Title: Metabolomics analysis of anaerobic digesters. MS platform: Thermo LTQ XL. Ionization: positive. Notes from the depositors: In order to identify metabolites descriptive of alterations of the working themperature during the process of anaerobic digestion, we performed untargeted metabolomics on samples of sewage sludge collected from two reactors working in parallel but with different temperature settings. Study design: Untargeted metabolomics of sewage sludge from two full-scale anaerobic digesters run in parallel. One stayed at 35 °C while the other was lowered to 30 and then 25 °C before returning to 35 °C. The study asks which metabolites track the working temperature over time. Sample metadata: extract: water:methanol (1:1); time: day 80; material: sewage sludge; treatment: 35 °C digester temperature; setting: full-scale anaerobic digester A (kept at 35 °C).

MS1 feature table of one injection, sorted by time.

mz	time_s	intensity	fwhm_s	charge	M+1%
287.116	300	5.9e4	6	-	-
259.107	300	1.6e4	97	-	-
268.097	300	1.5e4	5	-	-
350.326	300	9.9e3	12	-	-
105.042	300	9.8e3	15	-	-
291.069	300	8.4e3	8	-	-
137.048	301	9.0e3	7	-	-
165.113	301	8.2e3	22	-	-
159.043	302	1.0e5	32	-	-
64.015	303	3.5e5	4	-	-
162.946	304	1.3e4	19	-	-
112.050	305	7.5e3	15	-	-
59.060	306	2.2e5	6	-	-
391.284	306	1.4e4	38	-	-
263.009	306	1.3e4	70	-	-
60.044	307	3.5e5	9	-	-
69.044	307	3.4e5	7	-	-
242.113	307	3.4e4	56	-	-
286.108	308	1.2e4	19	-	-
512.414	308	8.3e3	30	-	-
171.149	309	6.8e4	197	-	-
113.071	309	8.3e3	6	-	-
452.394	309	8.3e3	43	-	-
286.121	309	8.1e3	4	-	-
399.260	309	7.7e3	24	-	-
126.066	310	4.9e4	40	-	-
123.092	310	1.7e4	13	-	-
99.055	310	9.4e3	38	-	-
409.183	310	8.2e3	18	-	-
60.044	312	3.3e5	4	-	-
164.110	313	1.9e5	39	-	-
526.430	313	1.5e4	48	-	-
554.194	314	8.1e3	18	-	-
164.056	315	7.6e3	14	-	-
199.180	316	1.3e4	141	-	-
164.110	316	2.0e5	5	-	-
251.069	316	1.8e4	62	-	-
73.039	316	9.9e3	14	-	-
228.195	316	9.6e3	32	-	-
502.372	317	1.8e4	53	1	28
151.096	317	1.7e4	33	-	-
268.097	317	1.4e4	11	-	-
59.060	318	2.3e5	12	-	-
307.043	318	3.8e4	33	-	-
161.091	318	2.5e4	25	-	-
284.098	318	1.3e4	17	-	-
468.389	318	9.7e3	17	-	-
213.054	318	8.6e3	30	-	-
70.048	318	8.1e3	22	-	-
60.044	319	3.4e5	6	1	2
286.105	319	8.8e3	29	-	-
105.042	320	1.9e4	6	-	-
415.324	320	1.1e4	67	-	-
137.048	320	9.0e3	15	-	-
286.108	320	8.4e3	6	-	-
172.133	320	7.6e3	35	-	-
165.113	322	1.0e4	6	-	-
69.044	323	3.4e5	15	-	-
81.044	323	1.2e4	10	-	-
570.457	323	8.5e3	15	-	-
111.066	324	4.1e4	6	-	-
266.088	324	8.7e3	12	-	-
286.105	325	1.1e4	23	-	-
59.060	326	2.3e5	5	-	-
159.043	326	6.9e4	20	-	-
175.107	328	1.6e4	13	-	-
69.044	329	3.5e5	7	-	-
244.190	329	8.1e3	49	-	-
414.321	330	3.7e4	201	1	19
161.091	330	1.7e4	20	-	-
165.113	330	1.5e4	11	-	-
69.044	331	3.4e5	6	-	-
370.295	331	4.7e4	158	1	25
82.052	331	7.8e3	29	-	-
101.071	332	4.4e4	41	-	-
113.045	332	8.5e3	39	-	-
114.091	333	1.5e4	11	-	-
126.066	334	1.9e4	9	-	-
143.081	334	1.6e4	96	-	-
378.321	335	1.5e4	6	-	-
459.350	335	8.9e3	44	-	-
141.065	336	1.4e4	68	-	-
73.039	336	9.6e3	29	-	-
166.097	336	8.2e3	23	-	-
60.044	337	3.3e5	4	-	-
113.071	337	2.0e4	20	-	-
131.081	337	8.2e3	40	-	-
152.959	338	2.4e4	5	-	-
168.933	338	1.6e4	6	-	-
129.065	338	1.6e4	50	-	-
269.080	340	8.1e4	53	-	-
177.032	340	7.5e4	56	-	-
268.096	340	1.6e4	11	-	-
195.122	340	1.2e4	15	-	-
571.220	340	1.0e4	7	-	-
198.185	340	4.1e4	158	-	-
111.066	340	2.3e4	17	-	-
409.183	340	1.5e4	17	-	-
112.050	340	1.2e4	15	-	-
325.072	340	9.9e3	22	-	-
124.087	340	9.7e3	10	-	-
99.055	342	8.5e3	26	-	-
137.045	343	2.0e5	16	-	-
251.077	343	1.3e4	33	-	-
64.016	343	9.2e3	23	-	-
210.079	343	8.9e3	25	-	-
288.117	345	1.0e4	21	-	-
286.122	346	1.2e4	12	-	-
60.044	347	3.5e5	4	-	-
388.254	347	7.5e4	29	1	18
458.347	347	2.5e4	88	-	-
406.202	347	1.9e4	14	-	-
165.113	347	1.9e4	13	-	-
127.086	347	9.8e3	43	-	-
223.038	347	9.2e3	23	-	-
546.399	347	7.9e3	62	-	-
114.091	349	1.6e4	57	-	-
96.921	350	1.1e4	36	-	-
267.171	350	7.9e3	55	-	-
268.097	351	1.6e4	15	-	-
207.159	351	1.3e4	37	-	-
104.992	351	1.0e4	17	-	-
69.044	352	3.6e5	6	-	-
288.110	353	9.8e4	46	1	9
105.042	353	2.1e4	29	-	-
438.378	353	1.6e4	14	-	-
325.072	353	1.2e4	11	-	-
205.118	353	1.1e4	24	-	-
239.106	353	9.0e3	9	-	-
300.965	353	7.9e3	53	-	-
89.034	353	7.9e3	12	-	-
144.982	354	1.9e5	33	-	-
200.902	354	1.4e4	43	-	-
269.106	354	1.1e4	25	-	-
162.946	354	1.1e4	9	-	-
356.352	354	1.0e4	7	-	-
504.330	354	8.9e3	7	-	-
300.289	354	8.6e3	23	-	-
88.075	355	3.6e5	5	-	-
364.091	355	8.8e3	43	-	-
286.099	355	7.5e3	6	-	-
83.060	356	3.6e4	5	-	-
114.091	356	1.1e4	12	-	-
368.028	356	1.1e4	78	-	-
284.221	356	9.4e3	26	-	-
126.066	356	9.2e3	4	-	-
112.050	357	1.9e5	5	-	-
287.116	357	1.4e5	53	-	-
81.987	357	6.5e4	34	-	-
74.096	357	6.3e4	92	-	-
83.060	357	3.5e4	60	-	-
286.106	357	2.1e4	39	-	-
307.036	357	1.3e4	58	-	-
105.042	358	2.1e4	31	-	-
286.107	358	1.8e4	28	-	-
325.072	358	1.3e4	15	-	-
326.066	358	1.2e4	30	-	-
397.294	358	1.0e4	44	-	-
214.988	358	8.7e3	22	-	-
286.120	359	2.2e4	22	-	-
242.284	359	1.8e4	41	-	-
168.933	359	9.0e3	10	-	-
198.922	361	1.3e4	38	-	-
166.974	362	1.7e4	8	-	-
165.109	362	1.6e4	21	-	-
342.212	362	1.2e4	7	-	-
358.367	362	8.8e3	42	-	-
146.980	362	6.3e4	42	-	-
286.100	362	8.9e3	7	-	-
303.308	362	8.4e3	45	-	-
140.001	363	2.1e4	12	-	-
330.336	363	1.5e4	34	-	-
286.124	363	1.3e4	15	-	-
288.117	363	1.2e4	20	-	-
64.015	363	1.1e4	11	-	-
371.298	363	9.5e3	9	-	-
149.022	363	9.3e3	19	-	-
324.069	364	1.5e5	46	-	-
386.238	364	3.0e4	35	1	28
370.331	364	2.7e4	45	-	-
404.248	364	2.0e4	36	-	-
223.038	364	7.7e3	15	-	-
88.075	365	3.4e5	14	-	-
144.982	366	2.1e5	15	-	-
515.242	366	6.5e4	7	1	32
553.208	366	1.8e4	9	-	-
350.290	366	1.6e4	9	-	-
328.321	366	1.5e4	24	-	-
111.056	366	7.5e3	5	-	-
165.109	367	2.7e4	5	-	-
152.959	367	1.4e4	9	-	-
333.263	367	1.1e4	15	-	-
302.305	369	4.2e4	47	-	-
113.070	369	3.7e4	44	-	-
268.097	369	1.8e4	18	-	-
355.245	369	1.3e4	12	-	-
260.933	369	1.2e4	22	-	-
289.113	369	1.2e4	15	-	-
182.948	370	2.1e4	20	-	-
96.922	370	1.6e4	8	-	-
